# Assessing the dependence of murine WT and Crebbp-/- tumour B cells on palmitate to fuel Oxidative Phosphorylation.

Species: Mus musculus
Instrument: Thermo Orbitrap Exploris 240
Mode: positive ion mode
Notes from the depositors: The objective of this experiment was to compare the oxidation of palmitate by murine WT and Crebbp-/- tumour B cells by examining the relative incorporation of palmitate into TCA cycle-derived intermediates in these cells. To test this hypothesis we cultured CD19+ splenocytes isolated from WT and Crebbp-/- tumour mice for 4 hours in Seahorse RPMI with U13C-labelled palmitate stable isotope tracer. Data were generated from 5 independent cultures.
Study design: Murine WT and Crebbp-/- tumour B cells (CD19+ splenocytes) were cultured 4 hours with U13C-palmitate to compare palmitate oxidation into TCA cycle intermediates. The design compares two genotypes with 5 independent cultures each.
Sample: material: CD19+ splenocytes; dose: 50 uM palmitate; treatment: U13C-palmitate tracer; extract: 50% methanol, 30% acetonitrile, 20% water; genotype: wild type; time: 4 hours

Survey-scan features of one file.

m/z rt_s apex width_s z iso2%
85.076 7 1.4e6 6 - -
104.071 10 2.3e6 7 - -
234.077 11 3.1e6 7 - -
100.076 15 5.0e6 9 - -
104.071 19 2.4e6 6 - -
234.077 20 3.2e6 9 - -
98.071 21 1.2e6 4 - -
104.071 22 2.5e6 8 - -
214.091 22 1.2e6 5 - -
112.087 22 1.2e6 24 - -
100.076 24 5.0e6 8 - -
234.077 24 3.2e6 5 - -
161.107 24 2.4e6 23 - -
234.077 30 3.2e6 6 - -
214.091 31 1.3e6 12 - -
234.077 35 3.2e6 6 - -
104.071 35 2.4e6 9 - -
104.071 38 2.6e6 5 - -
85.076 42 1.9e6 5 - -
214.091 42 1.3e6 8 - -
103.087 42 1.3e6 4 - -
161.107 47 2.3e6 12 - -
85.076 48 1.3e6 4 - -
202.078 51 1.3e6 36 - -
100.076 54 5.1e6 30 - -
214.091 55 1.4e6 12 - -
234.077 56 3.4e6 7 - -
175.123 57 1.3e6 73 - -
100.076 58 5.1e6 9 - -
104.071 58 2.5e6 6 - -
234.077 60 3.5e6 10 - -
161.107 63 2.3e6 8 - -
104.071 66 2.6e6 8 - -
104.071 68 3.2e6 9 - -
161.107 68 2.4e6 18 - -
100.076 69 4.9e6 11 - -
214.091 69 2.1e6 17 1 -
194.085 69 1.6e6 16 - -
836.544 72 4.5e6 8 1 -
788.544 72 2.7e6 8 1 -
814.560 72 1.3e6 6 1 15
812.544 73 2.8e6 8 1 -
698.499 74 2.5e6 13 1 13
670.468 75 3.9e6 13 1 12
792.555 75 2.7e6 15 1 -
774.544 75 1.4e6 13 1 -
536.166 75 1.1e6 12 1 23
654.332 76 3.6e7 10 1 8
638.337 76 2.3e7 12 1 7
748.528 76 6.6e6 15 1 -
724.528 76 5.2e6 15 1 14
621.311 76 4.6e6 11 1 8
637.306 76 3.8e6 10 1 8
750.545 76 2.5e6 13 1 -
72.704 76 1.8e6 10 - -
610.184 76 1.4e6 9 1 26
790.538 76 1.2e6 13 1 -
716.523 76 1.2e6 16 1 -
70.927 76 1.2e6 11 - -
531.274 77 9.4e6 14 1 9
768.555 77 8.5e6 16 1 12
549.304 77 7.6e6 14 1 -
740.523 77 3.3e6 14 1 -
764.523 77 2.6e6 15 1 -
766.539 77 2.4e6 16 1 -
384.772 77 2.0e6 11 2 -
781.558 77 1.5e6 14 - -
822.622 77 1.4e6 15 1 -
830.570 77 1.3e6 12 1 -
776.560 77 1.2e6 15 1 -
808.586 78 1.3e7 15 1 -
834.602 78 3.4e6 16 1 -
752.560 78 2.0e6 16 1 11
391.285 78 1.5e6 16 1 -
810.602 79 1.8e7 16 1 -
756.555 79 3.3e6 14 1 -
744.556 79 2.1e6 17 1 -
824.638 79 1.8e6 16 1 -
770.607 79 1.8e6 16 1 -
741.641 79 1.6e6 20 - -
256.850 79 1.5e6 9 3 -
758.570 79 4.1e7 16 1 -
782.570 79 3.8e7 15 1 -
548.301 79 2.1e7 14 - -
784.586 79 1.4e7 16 1 -
794.606 79 1.1e7 16 1 15
798.624 79 8.5e6 16 1 22
774.623 79 4.4e6 16 1 -
768.590 79 4.4e6 16 1 -
766.677 79 3.3e6 17 1 -
780.555 79 2.9e6 16 - -
792.591 79 2.9e6 14 1 -
818.607 79 2.6e6 16 1 -
84.286 79 2.0e6 16 - -
86.952 79 1.9e6 14 - -
836.617 79 1.8e6 15 1 -
832.586 79 1.8e6 14 1 -
390.322 79 1.6e6 15 1 -
797.621 79 1.6e6 15 - -
450.379 79 1.4e6 13 - -
